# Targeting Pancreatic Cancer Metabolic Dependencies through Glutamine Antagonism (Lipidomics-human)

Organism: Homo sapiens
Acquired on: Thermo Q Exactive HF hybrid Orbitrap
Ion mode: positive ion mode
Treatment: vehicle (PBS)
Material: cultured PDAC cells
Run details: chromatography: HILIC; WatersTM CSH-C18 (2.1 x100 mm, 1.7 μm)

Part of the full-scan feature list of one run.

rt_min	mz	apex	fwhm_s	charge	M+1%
26.94	121.4736	2.5e4	8	-	-
26.96	143.0109	2.8e4	17	-	-
26.96	121.5179	2.7e4	10	-	-
26.96	121.4959	2.0e4	49	-	-
27.15	97.9746	3.2e4	44	-	-
27.15	121.5183	2.6e4	7	-	-
27.15	77.7687	2.0e4	25	-	-
27.19	77.7467	2.1e4	11	-	-
27.22	98.0091	3.2e4	28	-	-
27.22	121.5182	2.8e4	33	-	-
27.22	123.0648	2.6e4	28	-	-
27.22	77.7691	2.3e4	19	-	-
27.22	139.0478	2.2e4	43	-	-
27.29	212.0404	3.2e4	31	-	-
27.29	123.0164	2.7e4	35	-	-
27.29	77.7460	2.3e4	8	-	-
27.29	138.9889	2.0e4	40	-	-
27.31	121.4740	2.6e4	24	-	-
27.36	121.5169	2.5e4	7	-	-
27.43	212.1515	3.3e4	58	-	-
27.43	77.7462	2.1e4	17	-	-
27.45	121.4748	2.3e4	11	-	-
27.45	77.7691	2.2e4	8	-	-
27.47	74.0859	3.9e4	18	-	-
27.47	143.0109	3.0e4	15	-	-
27.57	77.7681	2.3e4	10	-	-
27.59	121.4727	2.3e4	15	-	-
27.61	143.0109	2.2e4	11	-	-
27.68	121.4747	2.5e4	15	-	-
27.70	77.7711	2.2e4	7	-	-
27.75	77.7479	1.9e4	11	-	-
27.80	121.5177	2.3e4	7	-	-
27.80	77.7691	2.2e4	20	-	-
27.80	77.7465	2.1e4	15	-	-
27.82	212.0408	2.6e4	19	-	-
27.82	77.7693	2.0e4	19	-	-
27.84	143.0109	2.9e4	18	-	-
27.84	121.5193	2.5e4	31	-	-
27.84	77.7466	2.0e4	19	-	-
27.87	212.1500	3.2e4	53	-	-
27.91	121.4744	2.7e4	11	-	-
27.94	121.5197	2.6e4	15	-	-
28.03	77.7700	2.0e4	15	-	-
28.05	74.1086	3.9e4	18	-	-
28.05	121.4757	2.2e4	7	-	-
28.17	74.0856	4.2e4	32	-	-
28.17	236.9524	2.0e4	179	-	-
28.24	121.4754	2.5e4	8	-	-
28.26	121.5201	2.4e4	11	-	-
28.28	121.5218	2.4e4	25	-	-
28.28	132.9661	2.1e4	12	-	-
28.31	121.4770	2.4e4	21	-	-
28.31	123.0165	2.4e4	17	-	-
28.35	77.7489	2.0e4	8	-	-
28.37	74.0858	4.2e4	26	-	-
28.37	212.0387	3.3e4	83	-	-
28.37	97.9742	3.2e4	83	-	-
28.37	123.0157	2.7e4	83	-	-
28.37	121.4783	2.6e4	10	-	-
28.42	143.0109	3.2e4	17	-	-
28.42	77.7709	2.1e4	25	-	-
28.44	74.1088	3.9e4	30	-	-
28.44	121.5227	2.5e4	17	-	-
28.44	77.7490	2.0e4	17	-	-
28.65	121.4803	2.1e4	12	-	-
28.65	77.7728	2.1e4	10	-	-
28.67	77.7498	2.1e4	11	-	-
28.72	77.7725	2.3e4	7	-	-
28.72	121.4795	2.0e4	17	-	-
28.79	121.4834	2.5e4	7	-	-
28.81	98.0096	3.2e4	43	-	-
28.81	121.5254	2.5e4	12	-	-
28.84	121.4811	2.6e4	14	-	-
28.84	175.9813	2.5e4	11	-	-
28.93	97.9744	3.1e4	18	-	-
28.93	121.5239	2.5e4	6	-	-
28.95	121.5022	2.0e4	17	-	-
28.98	74.0857	4.0e4	18	-	-
28.98	77.7499	2.2e4	12	-	-
29.00	121.4789	2.6e4	17	-	-
29.00	77.7716	2.2e4	4	-	-
29.05	74.1085	4.3e4	14	-	-
29.05	77.7505	2.1e4	25	-	-
29.09	77.7721	2.0e4	11	-	-
29.12	132.9660	1.9e4	11	-	-
29.16	212.0400	3.2e4	33	-	-
29.18	98.0097	2.7e4	12	-	-
29.21	143.0108	2.6e4	10	-	-
29.21	77.7710	2.2e4	8	-	-
29.23	121.4770	2.0e4	10	-	-
29.37	77.7493	2.2e4	21	-	-
29.42	121.5238	2.6e4	15	-	-
29.48	121.4802	2.7e4	10	-	-
29.48	77.7727	2.4e4	15	-	-
29.51	77.7500	2.2e4	18	-	-
29.53	74.1090	3.1e4	14	-	-
29.53	212.1521	2.5e4	33	-	-
29.53	123.0658	2.1e4	33	-	-
29.58	121.5250	2.3e4	21	-	-
29.64	121.4826	2.6e4	6	-	-
29.64	77.7741	2.2e4	7	-	-
29.64	156.9828	2.2e4	82	-	-
29.67	77.7730	2.2e4	15	-	-
29.67	77.7507	2.1e4	11	-	-
29.71	121.5026	2.1e4	20	-	-
29.74	74.0858	4.0e4	7	-	-
29.74	97.9746	3.0e4	7	-	-
29.83	121.4818	2.2e4	13	-	-
